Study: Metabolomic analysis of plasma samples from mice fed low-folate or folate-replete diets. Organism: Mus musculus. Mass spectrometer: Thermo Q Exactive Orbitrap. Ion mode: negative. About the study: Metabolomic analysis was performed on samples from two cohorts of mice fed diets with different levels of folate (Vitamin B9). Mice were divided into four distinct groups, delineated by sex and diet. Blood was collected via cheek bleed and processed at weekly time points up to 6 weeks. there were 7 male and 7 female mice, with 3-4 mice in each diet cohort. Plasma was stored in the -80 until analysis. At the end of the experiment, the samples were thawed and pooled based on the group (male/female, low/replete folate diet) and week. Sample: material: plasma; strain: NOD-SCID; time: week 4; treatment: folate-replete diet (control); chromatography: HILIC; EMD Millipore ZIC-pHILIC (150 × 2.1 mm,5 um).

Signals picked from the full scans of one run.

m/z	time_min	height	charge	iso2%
195.051	9.01	8.1e6	1	1
383.101	9.01	2.4e6	1	4
310.126	9.01	6.9e5	1	-
88.040	9.03	6.3e6	1	-
165.041	9.03	1.9e6	1	-
353.090	9.03	1.1e6	1	-
130.051	9.03	5.7e5	-	-
113.025	9.04	2.9e6	-	-
161.046	9.06	1.6e6	-	-
101.024	9.06	1.5e6	-	-
118.051	9.06	1.1e6	-	-
143.035	9.06	8.0e5	-	-
168.837	9.12	1.8e6	-	-
170.834	9.14	3.0e6	1	54
293.011	9.14	1.4e6	-	-
85.030	9.14	1.1e6	1	-
95.014	9.14	5.8e5	1	-
89.025	9.16	4.2e6	1	1
179.056	9.16	3.5e6	1	1
161.046	9.16	2.3e6	1	-
101.024	9.16	2.0e6	1	-
71.014	9.16	1.7e6	-	-
174.829	9.16	5.4e5	-	-
113.025	9.18	4.8e6	1	-
143.035	9.18	1.2e6	1	-
359.120	9.18	8.5e5	1	-
119.035	9.18	8.4e5	1	-
131.035	9.18	6.7e5	-	-
295.008	9.18	5.0e5	-	-
547.169	9.20	4.3e6	1	6
546.173	9.20	9.6e5	-	-
87.009	9.20	6.4e5	-	-
367.106	9.22	3.0e7	-	-
366.110	9.22	7.6e6	-	-
369.111	9.22	8.9e5	-	-
125.900	9.22	7.0e5	-	-
445.083	9.24	1.2e6	1	-
555.157	9.24	6.5e5	1	-
123.902	9.26	1.8e6	-	-
325.126	9.28	5.7e6	1	2
